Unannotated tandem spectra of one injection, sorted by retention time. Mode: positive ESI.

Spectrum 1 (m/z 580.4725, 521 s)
115.1113 17 | 117.0905 7 | 173.1534 25 | 214.1540 8 | 231.1962 9 | 243.1737 7 | 270.2206 5 | 298.7375 8 | 299.2408 7 | 301.2123 9 | 327.7655 8 | 568.9345 32 | 569.4366 45 | 569.9367 30 | 570.4399 11 | 571.4111 22 | 571.9128 19 | 572.4183 14 | 577.4493 75 | 577.9489 100 | 578.4524 31 | 578.9536 13

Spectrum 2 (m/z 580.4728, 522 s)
115.1115 21 | 117.0911 12 | 173.1533 38 | 214.1534 9 | 231.1943 27 | 233.1754 13 | 243.1761 13 | 270.2199 8 | 272.1961 13 | 289.2375 8 | 298.7411 9 | 301.2225 9 | 568.9313 49 | 569.4340 53 | 569.9348 25 | 571.4109 33 | 571.9141 20 | 572.4136 10 | 577.4487 80 | 577.9479 100 | 578.4501 60 | 578.9489 21

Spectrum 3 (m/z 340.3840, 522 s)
105.0340 51 | 163.0757 100 | 164.0774 9 | 164.9981 8 | 211.1163 10 | 257.1018 8 | 306.1067 9 | 311.2379 9 | 338.1075 60

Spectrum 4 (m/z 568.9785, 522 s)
115.1105 52 | 117.0902 36 | 157.1222 15 | 173.1540 100 | 174.1568 13 | 175.1313 31 | 214.1534 34 | 231.1972 49 | 232.2008 19 | 233.1750 47 | 241.2012 20 | 243.1762 18 | 269.7192 52 | 270.2165 13 | 272.1967 17 | 289.2376 16 | 298.7397 48 | 301.2177 26 | 327.7582 31 | 356.7832 16 | 406.3229 17 | 463.3636 13

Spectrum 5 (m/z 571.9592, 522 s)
115.1123 47 | 159.1389 20 | 173.1541 100 | 175.1315 31 | 214.1551 24 | 231.1954 34 | 233.1755 26 | 241.1992 18 | 243.1749 30 | 269.7193 34 | 270.2266 22 | 272.1984 27 | 289.2404 24 | 301.2212 30 | 311.2128 30 | 347.2787 22 | 365.1351 23 | 406.3188 22 | 463.3596 22 | 568.9333 31 | 569.4376 58 | 569.9383 40

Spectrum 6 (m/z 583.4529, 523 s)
115.1117 10 | 117.0890 7 | 173.1519 16 | 185.1332 8 | 214.1556 10 | 231.1980 8 | 243.1757 10 | 272.1933 7 | 273.2018 5 | 301.7206 7 | 330.2401 7 | 446.3147 5 | 571.4102 11 | 571.9155 16 | 572.4171 10 | 572.9153 6 | 579.9246 73 | 580.4247 100 | 580.9272 65 | 581.4277 42 | 581.8426 6 | 581.9296 6

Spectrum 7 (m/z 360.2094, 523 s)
105.0340 48 | 106.0362 4 | 163.0748 100 | 164.0803 14 | 165.0824 2 | 295.2406 2

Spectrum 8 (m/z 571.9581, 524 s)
115.1129 33 | 116.1142 14 | 117.0888 18 | 173.1535 100 | 175.1271 18 | 214.1540 28 | 231.1953 40 | 233.1763 18 | 243.1733 39 | 269.7191 27 | 270.7237 13 | 272.1982 22 | 289.2375 23 | 328.2633 18 | 330.2388 16 | 337.1108 20 | 347.2823 13 | 365.1434 14 | 552.4987 26 | 568.9345 60 | 569.4350 73 | 569.9372 22

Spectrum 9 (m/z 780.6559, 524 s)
115.1116 30 | 135.1056 18 | 157.0965 18 | 173.1529 43 | 175.1363 34 | 231.2004 19 | 255.1481 18 | 283.2632 40 | 289.1812 19 | 301.2219 19 | 335.2232 19 | 337.1012 28 | 360.1758 18 | 365.1376 100 | 366.1406 50 | 367.2244 19 | 762.5638 18 | 772.5768 19 | 777.5671 24 | 778.2938 19 | 778.5330 24 | 778.7090 26

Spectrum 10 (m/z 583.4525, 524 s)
165.1310 3 | 173.1536 10 | 185.1343 5 | 214.1559 5 | 231.1947 7 | 243.1784 7 | 289.2280 3 | 293.2104 8 | 294.2116 3 | 295.2260 4 | 301.2158 5 | 301.7186 5 | 330.2376 5 | 571.4111 16 | 571.9115 11 | 572.4099 12 | 579.9272 48 | 580.4282 100 | 580.9277 53 | 581.4303 25 | 581.8885 4 | 581.9318 8

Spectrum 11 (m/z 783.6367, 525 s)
115.0750 5 | 115.1109 10 | 117.0909 12 | 173.1545 14 | 215.1655 5 | 231.1971 8 | 233.1770 9 | 251.1689 6 | 337.1068 8 | 365.1366 83 | 366.1416 19 | 429.2899 6 | 581.5458 6 | 703.9097 5 | 768.6481 6 | 772.5756 5 | 780.5938 100 | 780.6924 7 | 781.0931 77 | 781.2449 7 | 781.5933 76 | 782.0898 37

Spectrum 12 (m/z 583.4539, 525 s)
117.0936 7 | 173.1528 16 | 214.1562 7 | 231.1938 6 | 243.1742 9 | 272.2015 8 | 272.6963 6 | 277.2207 6 | 371.2428 7 | 561.3898 5 | 571.4124 11 | 571.9078 16 | 572.4145 15 | 572.9197 11 | 578.8209 6 | 579.9236 57 | 580.4282 100 | 580.9258 67 | 581.4253 14 | 581.7567 6 | 581.9122 7 | 581.9243 9

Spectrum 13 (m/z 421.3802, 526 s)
111.0784 19 | 121.1036 23 | 149.0232 38 | 158.1061 18 | 159.8496 13 | 185.1321 21 | 191.1801 31 | 203.1801 22 | 211.2436 14 | 217.1584 100 | 218.1634 37 | 225.1656 26 | 231.1758 20 | 275.1754 23 | 293.1763 29 | 293.2152 22 | 325.2560 16 | 337.1072 37 | 377.3324 20 | 403.3345 21 | 404.3671 14 | 419.2843 13

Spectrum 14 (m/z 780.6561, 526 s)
111.0805 7 | 115.1115 19 | 117.0919 10 | 150.9529 7 | 173.1542 22 | 174.1572 10 | 231.1986 7 | 233.1740 7 | 269.2513 7 | 269.7180 7 | 283.2647 12 | 291.2312 7 | 297.2737 7 | 313.2028 7 | 337.1102 7 | 338.1056 11 | 365.1377 100 | 366.1392 27 | 772.0842 7 | 772.5763 7 | 777.5599 7 | 777.5992 7

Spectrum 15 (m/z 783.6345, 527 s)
115.1116 8 | 116.1149 4 | 117.0915 4 | 173.1542 9 | 231.1943 9 | 243.1021 3 | 269.7191 6 | 289.2382 5 | 337.1052 8 | 365.1355 100 | 366.1392 17 | 367.1397 6 | 371.2531 4 | 427.3040 4 | 617.4677 5 | 743.7778 3 | 772.5666 4 | 773.0955 4 | 780.5931 56 | 781.0946 66 | 781.5942 51 | 782.0923 25

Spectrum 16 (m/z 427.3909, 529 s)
107.0824 5 | 109.1017 8 | 134.1053 5 | 144.0976 6 | 155.0029 7 | 163.1519 5 | 173.0933 5 | 175.1507 7 | 195.1769 5 | 203.1790 5 | 215.1761 6 | 269.1852 9 | 293.8999 5 | 295.2444 6 | 303.2717 6 | 335.2734 6 | 391.3383 7 | 407.3216 6 | 409.3461 100 | 410.3496 30 | 411.3452 17 | 425.2891 9

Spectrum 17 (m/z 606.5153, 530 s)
115.1125 62 | 117.0873 33 | 141.1131 19 | 173.1514 45 | 175.1822 20 | 216.1436 25 | 219.2089 20 | 231.1995 22 | 261.1164 50 | 323.1922 21 | 361.2670 24 | 365.1399 69 | 366.1357 35 | 387.2706 20 | 471.8748 20 | 597.9536 79 | 598.4575 100 | 599.4537 43 | 599.7712 25 | 600.4294 29 | 600.9373 28 | 604.4889 20

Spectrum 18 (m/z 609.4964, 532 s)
115.1117 15 | 117.0889 11 | 173.1530 14 | 231.1942 15 | 269.7195 9 | 295.2278 7 | 301.2250 7 | 330.2491 10 | 347.2785 10 | 359.2570 8 | 423.3615 79 | 424.3633 24 | 597.9517 24 | 598.4577 43 | 598.9561 19 | 600.4351 32 | 600.9319 10 | 601.4262 7 | 606.4683 83 | 606.9695 100 | 607.4707 59 | 607.9728 18

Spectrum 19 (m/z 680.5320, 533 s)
251.0483 2 | 261.1090 3 | 284.2679 3 | 327.0769 7 | 337.1049 44 | 338.1067 6 | 339.1135 2 | 365.1362 100 | 366.1400 23 | 367.1407 4 | 383.1400 13 | 384.1459 4 | 395.3663 2 | 439.2045 16 | 440.2039 3 | 495.2616 4 | 496.2692 4 | 607.3882 3 | 663.4548 22 | 664.4617 8 | 665.4666 3

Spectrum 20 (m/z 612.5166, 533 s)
109.1008 8 | 115.1126 8 | 117.0903 15 | 135.1165 9 | 173.1527 27 | 174.1570 15 | 185.1336 10 | 214.1553 24 | 231.1931 21 | 232.1995 10 | 233.1754 8 | 243.1762 24 | 272.1986 8 | 277.2154 13 | 330.2414 10 | 370.2666 8 | 423.3621 100 | 424.3683 24 | 600.4268 9 | 608.9486 9 | 609.4429 23 | 609.9448 21

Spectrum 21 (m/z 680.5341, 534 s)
117.0897 3 | 251.0426 5 | 261.1103 5 | 283.2652 3 | 327.0763 11 | 337.1049 50 | 338.1073 7 | 339.1176 3 | 365.1367 100 | 366.1372 17 | 367.1411 3 | 383.1410 22 | 384.1407 9 | 439.2043 23 | 440.2067 6 | 495.2644 7 | 496.2735 5 | 607.3850 5 | 608.3846 3 | 663.4547 45 | 664.4568 22 | 665.4576 4

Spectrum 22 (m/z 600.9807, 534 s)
115.1118 45 | 117.0905 25 | 173.1531 100 | 175.1340 18 | 214.1566 18 | 231.1938 34 | 233.1733 22 | 241.1978 17 | 243.1801 13 | 261.1083 25 | 261.1456 17 | 269.7243 13 | 272.1980 16 | 289.2372 16 | 317.1741 23 | 365.1365 31 | 371.2448 16 | 394.8049 13 | 597.9571 39 | 598.4579 66 | 598.9556 28 | 599.4415 35

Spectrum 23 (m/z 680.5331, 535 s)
251.0488 5 | 307.1083 4 | 327.0786 13 | 328.0829 6 | 337.1046 53 | 338.1066 12 | 339.1123 3 | 365.1360 100 | 366.1393 29 | 367.1439 3 | 383.1438 24 | 384.1432 13 | 439.2032 23 | 440.2094 8 | 441.2146 3 | 495.2665 14 | 496.2679 3 | 607.3890 4 | 608.3914 3 | 663.4532 69 | 664.4553 32 | 665.4678 6

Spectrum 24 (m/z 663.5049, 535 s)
131.0902 18 | 145.1017 17 | 162.9793 17 | 178.0225 21 | 251.0458 25 | 262.2474 24 | 307.1112 18 | 308.1070 26 | 310.3200 24 | 327.0772 61 | 327.3194 17 | 327.7260 19 | 383.1422 100 | 384.1461 18 | 439.2031 47 | 440.2128 22 | 495.2701 38 | 552.3334 21 | 607.3902 64 | 608.3884 32 | 609.3903 20 | 659.4724 20

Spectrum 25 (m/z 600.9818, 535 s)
115.1114 38 | 173.1528 100 | 175.1342 21 | 214.1561 29 | 231.1956 85 | 233.1733 45 | 243.1754 32 | 269.7167 27 | 272.1968 28 | 289.2335 25 | 298.7378 23 | 301.2192 29 | 307.2463 17 | 317.1739 22 | 327.7603 29 | 330.7467 20 | 365.1404 23 | 429.2759 19 | 597.9547 74 | 598.4599 62 | 598.9615 75 | 599.4614 32

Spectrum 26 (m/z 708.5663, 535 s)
251.0501 2 | 327.0769 8 | 328.0854 3 | 337.1061 3 | 363.2463 2 | 365.1363 100 | 366.1385 27 | 367.1441 4 | 383.1407 12 | 384.1451 3 | 439.2032 15 | 440.2081 2 | 495.2658 7 | 496.2688 2 | 663.4539 19 | 664.4559 6 | 705.4886 2

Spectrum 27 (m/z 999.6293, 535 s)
121.1014 5 | 185.1379 4 | 233.1744 4 | 335.2203 8 | 336.3081 4 | 337.1044 100 | 338.1090 48 | 339.1088 7 | 340.1143 5 | 361.2068 4 | 486.9937 4 | 497.2765 4 | 505.1352 5 | 618.3575 4 | 655.4026 4 | 685.4327 21 | 686.4472 6 | 687.4460 4 | 688.4350 4 | 737.9931 4 | 997.2330 4 | 997.4277 5

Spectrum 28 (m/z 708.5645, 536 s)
307.1087 3 | 327.0759 6 | 328.0829 3 | 365.1362 100 | 366.1381 21 | 367.1421 4 | 383.1398 8 | 384.1507 3 | 439.2054 4 | 440.2091 5 | 495.2650 8 | 496.2719 2 | 607.3929 3 | 663.4526 12 | 664.4562 6

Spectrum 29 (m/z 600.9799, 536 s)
115.1118 50 | 173.1528 100 | 174.1577 18 | 214.1514 34 | 231.1960 42 | 233.1785 19 | 243.1767 18 | 269.7189 46 | 278.7191 19 | 289.2364 23 | 298.7402 26 | 299.2425 18 | 301.2238 22 | 311.2167 21 | 317.1740 18 | 327.7595 22 | 365.1379 50 | 427.3056 20 | 597.9539 81 | 598.4564 74 | 598.9550 71 | 599.4604 28

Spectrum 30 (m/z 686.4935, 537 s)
105.0319 52 | 105.0655 41 | 117.0877 76 | 157.1315 44 | 173.1149 46 | 173.1515 54 | 215.1628 59 | 262.2057 54 | 290.7151 57 | 300.2947 41 | 320.2434 48 | 365.1373 41 | 383.1285 44 | 429.3413 56 | 440.2021 52 | 441.2010 100 | 562.3801 43 | 665.4658 98 | 676.9861 43 | 683.4470 65 | 684.0293 43 | 684.6256 50

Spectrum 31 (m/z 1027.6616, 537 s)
121.0664 3 | 283.0540 2 | 319.1802 3 | 344.1965 2 | 365.1359 100 | 366.1406 21 | 367.1446 5 | 400.1641 3 | 437.3494 2 | 495.2708 3 | 496.2889 2 | 636.4745 2 | 663.4448 4 | 664.4589 3 | 665.4537 2 | 666.4653 3 | 685.4346 9 | 686.4355 13 | 840.9669 2 | 1006.8685 2

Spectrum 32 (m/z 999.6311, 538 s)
232.8678 4 | 263.8597 4 | 279.2137 5 | 309.2806 4 | 336.1003 6 | 336.8844 4 | 337.1059 100 | 338.1097 16 | 339.1081 4 | 353.2592 4 | 413.3439 4 | 569.4363 4 | 664.4683 6 | 664.9963 6 | 685.4379 24 | 686.4350 8 | 687.4337 5 | 714.4461 4 | 786.5612 4 | 793.0986 4 | 796.5066 4 | 974.1751 5

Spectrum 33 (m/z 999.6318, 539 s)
161.1012 4 | 175.9566 3 | 243.0989 3 | 252.8794 3 | 273.1801 5 | 337.1036 100 | 338.1065 21 | 339.1180 6 | 340.1271 4 | 384.1521 3 | 387.3932 4 | 495.2856 4 | 505.3940 3 | 664.4575 4 | 685.4276 17 | 686.4357 10 | 713.4574 4 | 856.6345 4 | 965.6172 3 | 997.4770 4 | 997.7333 4 | 997.8303 3

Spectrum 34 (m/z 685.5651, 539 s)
157.1188 40 | 302.2371 40 | 339.1064 46 | 365.1407 49 | 366.1440 41 | 367.1395 53 | 440.2209 46 | 496.2638 50 | 497.2664 90 | 551.3229 41 | 552.3298 80 | 553.3449 86 | 608.3890 41 | 609.3935 66 | 610.3967 53 | 623.5193 39 | 664.4582 66 | 665.4615 100 | 666.4684 57 | 682.5635 69 | 683.1652 47 | 683.5073 76

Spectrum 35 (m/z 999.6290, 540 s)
121.1014 4 | 141.1132 4 | 162.0592 3 | 216.9160 3 | 241.1902 4 | 290.1456 4 | 337.1049 100 | 338.1071 19 | 339.1091 6 | 341.0168 3 | 623.4403 4 | 625.9398 4 | 646.5001 5 | 654.8376 3 | 663.4385 3 | 681.4849 3 | 685.4393 16 | 686.4372 5 | 920.9535 3 | 945.4598 3 | 996.7273 3 | 997.2140 3

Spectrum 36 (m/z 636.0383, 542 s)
141.1156 46 | 151.1148 44 | 173.1523 65 | 203.1819 50 | 233.1788 65 | 243.1705 37 | 269.7173 41 | 290.2289 38 | 292.1642 41 | 298.2686 47 | 299.2519 38 | 321.2153 37 | 371.2589 50 | 376.3483 40 | 395.3720 46 | 626.9731 99 | 627.4801 50 | 632.5782 66 | 633.4790 100 | 633.5263 56 | 633.5772 57 | 634.4268 53

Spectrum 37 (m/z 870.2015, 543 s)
117.0909 17 | 118.0951 14 | 173.1559 32 | 231.1987 19 | 233.1672 11 | 238.1585 8 | 255.1612 9 | 255.2297 8 | 281.2507 8 | 347.2723 8 | 365.1280 19 | 369.2658 12 | 426.7374 8 | 487.3078 10 | 497.4167 8 | 708.4487 9 | 867.3644 8 | 867.6571 76 | 868.1556 100 | 868.3835 8 | 868.5958 11 | 868.6658 44

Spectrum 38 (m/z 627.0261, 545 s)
115.1119 21 | 117.0908 23 | 173.1527 100 | 174.1568 19 | 175.1311 28 | 214.1569 22 | 231.1958 24 | 233.1758 33 | 243.1763 36 | 269.7198 35 | 272.1994 39 | 289.2403 17 | 298.7425 51 | 327.7621 17 | 347.2812 20 | 359.2634 14 | 369.2580 15 | 371.2282 21 | 423.3588 22 | 485.3474 21 | 619.1142 15 | 624.7859 20

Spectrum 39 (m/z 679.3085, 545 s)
283.2630 3 | 327.0803 2 | 328.0788 2 | 334.1640 2 | 337.1053 52 | 337.2129 3 | 338.1075 11 | 354.2763 2 | 365.1366 100 | 366.1393 33 | 367.1402 3 | 383.1439 3 | 439.1971 7 | 440.2107 3 | 495.2584 3 | 663.4519 8 | 664.4587 2 | 677.4828 2 | 677.5977 3

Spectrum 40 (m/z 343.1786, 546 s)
105.0337 35 | 106.0392 3 | 143.0827 3 | 156.9471 4 | 163.0752 100 | 164.0793 14 | 165.0201 4 | 165.0811 6 | 167.1068 3 | 307.2422 3 | 309.2037 3 | 341.1052 3 | 341.2023 2 | 341.2695 4 | 341.3771 3

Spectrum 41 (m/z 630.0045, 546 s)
115.1107 22 | 117.0914 18 | 173.1529 100 | 174.1577 20 | 175.1335 20 | 214.1555 23 | 231.1957 66 | 232.1950 20 | 233.1736 46 | 243.1778 19 | 269.7203 22 | 270.2157 19 | 272.1964 21 | 289.2355 21 | 298.7408 44 | 301.2145 18 | 347.2845 18 | 356.7828 21 | 482.3718 23 | 626.9770 76 | 627.4761 84 | 627.9806 69

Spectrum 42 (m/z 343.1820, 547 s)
105.0338 47 | 106.0359 5 | 127.1100 3 | 163.0047 3 | 163.0251 3 | 163.0758 100 | 164.0789 15 | 165.0852 2 | 168.0334 3 | 191.0576 2 | 213.0072 3 | 215.9494 3 | 246.8427 3 | 300.1741 3 | 309.2039 2 | 311.2206 3 | 340.3982 3 | 341.2593 4

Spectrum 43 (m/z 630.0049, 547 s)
115.1112 47 | 116.1150 22 | 117.0908 29 | 173.1537 100 | 231.1965 68 | 233.1745 29 | 243.1758 24 | 269.7180 46 | 272.1965 25 | 272.7006 17 | 289.2352 19 | 298.7401 34 | 301.2211 30 | 327.7601 17 | 328.2614 23 | 368.2618 21 | 369.2570 17 | 411.3575 23 | 626.9737 71 | 627.4782 91 | 627.9818 86 | 628.4741 49

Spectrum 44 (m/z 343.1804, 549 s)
105.0331 37 | 106.0361 16 | 139.1551 4 | 163.0756 100 | 164.0781 12 | 165.0851 4 | 250.2371 5 | 309.2093 6

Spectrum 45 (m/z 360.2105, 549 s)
105.0339 39 | 106.0384 7 | 163.0763 100 | 164.0795 16 | 165.0784 3

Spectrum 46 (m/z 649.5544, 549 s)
135.0787 2 | 159.1140 3 | 225.1328 2 | 233.1706 2 | 283.2607 3 | 322.2744 2 | 337.1043 100 | 338.1062 12 | 339.1121 3 | 357.0623 2 | 366.1384 3 | 422.8403 2 | 446.2673 2 | 571.4069 2 | 579.4191 2 | 645.9473 4 | 646.4575 9 | 646.6166 2 | 646.9661 7 | 647.4705 4

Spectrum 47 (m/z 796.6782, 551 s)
97.1002 7 | 111.1201 8 | 141.1103 11 | 173.1537 7 | 184.0759 8 | 199.1735 7 | 200.8683 7 | 227.1996 100 | 228.2031 50 | 283.2609 11 | 311.2903 8 | 353.2960 8 | 425.3494 7 | 437.9102 7 | 479.3581 8 | 504.3648 7 | 559.3981 7 | 589.3815 8 | 634.9344 7 | 640.4421 11 | 694.4667 8 | 794.0607 8

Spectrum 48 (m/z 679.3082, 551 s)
231.1967 2 | 283.2625 6 | 337.1042 33 | 338.1085 11 | 365.1361 100 | 366.1383 19 | 367.1472 4 | 663.4500 2 | 676.6042 3 | 677.6235 3

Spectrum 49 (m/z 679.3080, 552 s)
283.2630 6 | 292.2269 2 | 337.1040 55 | 338.1081 19 | 339.1134 2 | 365.1357 100 | 366.1396 32 | 367.1399 3 | 440.2045 3 | 663.4576 3 | 664.4546 2 | 676.6062 3 | 677.6126 2

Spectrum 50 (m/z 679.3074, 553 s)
283.2627 9 | 337.1051 46 | 338.1091 6 | 339.1101 2 | 365.1364 100 | 366.1393 22 | 367.1404 3 | 663.4482 3 | 676.6049 5 | 677.4954 2 | 677.5673 2 | 677.6125 3

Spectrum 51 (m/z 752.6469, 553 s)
104.9666 9 | 105.0725 9 | 200.1523 9 | 211.1482 9 | 218.1241 10 | 227.2004 100 | 228.2022 22 | 231.1598 12 | 283.2666 9 | 291.1896 9 | 296.1948 10 | 305.9713 12 | 365.1299 12 | 366.1394 11 | 413.2225 10 | 499.3250 9 | 551.8865 10 | 573.8760 10 | 679.5018 10 | 749.6695 11 | 750.6369 29 | 751.0615 12

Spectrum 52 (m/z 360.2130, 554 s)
105.0336 39 | 106.0359 4 | 163.0762 100 | 164.0784 10

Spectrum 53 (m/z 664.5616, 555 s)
107.9666 34 | 115.1113 91 | 173.1534 100 | 231.1979 38 | 233.1714 24 | 269.7163 28 | 299.2414 26 | 309.2809 38 | 335.1827 24 | 353.0748 31 | 365.1342 66 | 443.8308 27 | 495.2621 31 | 649.9126 25 | 655.9982 98 | 656.5003 63 | 656.9971 41 | 658.4742 76 | 658.9745 33 | 661.8425 25 | 662.4689 39 | 662.5605 26

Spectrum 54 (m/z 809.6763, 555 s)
115.0763 13 | 115.1130 18 | 117.0900 21 | 173.1541 50 | 185.1381 12 | 207.1290 12 | 216.9192 12 | 222.1361 13 | 231.1976 23 | 232.2017 15 | 233.1739 21 | 269.7215 16 | 283.2655 77 | 284.2697 21 | 285.2629 15 | 365.1360 100 | 387.2687 13 | 445.3190 22 | 472.3292 15 | 806.5812 18 | 807.6392 22 | 808.0623 15

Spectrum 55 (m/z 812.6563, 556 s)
115.1108 13 | 117.0906 9 | 173.1544 13 | 185.1354 5 | 231.1895 7 | 233.1727 8 | 269.7182 6 | 283.2634 11 | 289.2340 7 | 337.1079 8 | 365.1382 10 | 366.1312 7 | 371.2381 6 | 608.4803 6 | 801.0978 11 | 809.5345 7 | 809.6160 96 | 810.1158 100 | 810.2913 6 | 810.6187 51 | 810.7092 7 | 811.1316 18

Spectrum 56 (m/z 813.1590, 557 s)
115.1118 15 | 173.1551 35 | 174.1575 11 | 231.1928 17 | 233.1741 12 | 289.2354 11 | 311.2191 8 | 337.1032 11 | 365.1373 52 | 366.1380 22 | 371.2423 9 | 415.3269 8 | 499.3394 11 | 796.5290 8 | 801.0974 11 | 801.5893 10 | 809.6163 67 | 810.0076 12 | 810.1167 100 | 810.6232 88 | 811.1141 37 | 811.6063 43

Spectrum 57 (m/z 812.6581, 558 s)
115.1111 17 | 117.0922 8 | 173.1536 16 | 175.1330 6 | 216.9277 5 | 231.1914 8 | 233.1759 5 | 283.2610 13 | 291.2235 8 | 365.1392 27 | 387.2767 5 | 499.3488 6 | 801.6115 5 | 802.0905 7 | 808.6913 7 | 809.6157 86 | 809.7955 5 | 810.0328 6 | 810.1159 100 | 810.6168 42 | 810.7206 5 | 811.1251 21

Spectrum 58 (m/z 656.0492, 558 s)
115.1124 36 | 117.0885 34 | 173.1544 100 | 175.1332 22 | 231.1962 46 | 233.1764 21 | 251.1803 14 | 255.1610 15 | 269.7177 44 | 270.2209 22 | 289.2384 31 | 298.7406 33 | 309.2751 24 | 327.7600 24 | 337.1072 54 | 338.1093 51 | 339.1064 18 | 347.2748 16 | 356.7800 22 | 357.2820 24 | 365.1324 38 | 653.5208 21

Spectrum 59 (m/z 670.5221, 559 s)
115.1122 3 | 117.0895 2 | 173.1532 6 | 174.1572 3 | 175.1315 2 | 214.1514 3 | 231.1941 4 | 243.1784 4 | 272.1949 4 | 330.2408 2 | 359.7609 3 | 429.2786 3 | 445.3146 2 | 563.3743 2 | 658.4734 3 | 658.9697 3 | 659.4727 4 | 666.9882 71 | 667.4896 100 | 667.9888 39 | 668.4936 25 | 668.9940 3

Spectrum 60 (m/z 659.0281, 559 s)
115.1110 90 | 117.0907 37 | 173.1542 95 | 214.1575 21 | 231.1940 43 | 241.1978 20 | 269.7174 42 | 270.2221 21 | 298.7382 27 | 299.2458 19 | 302.2180 17 | 309.2795 22 | 328.2625 25 | 356.7803 19 | 359.7722 19 | 401.2309 23 | 402.2468 19 | 538.4399 17 | 655.9933 100 | 656.4962 64 | 657.0007 46 | 657.5077 46

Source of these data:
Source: Homo sapiens
MS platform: maXis
Study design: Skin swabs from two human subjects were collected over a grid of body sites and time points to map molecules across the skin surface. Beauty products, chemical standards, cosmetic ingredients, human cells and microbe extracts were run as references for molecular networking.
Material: skin swab
Study: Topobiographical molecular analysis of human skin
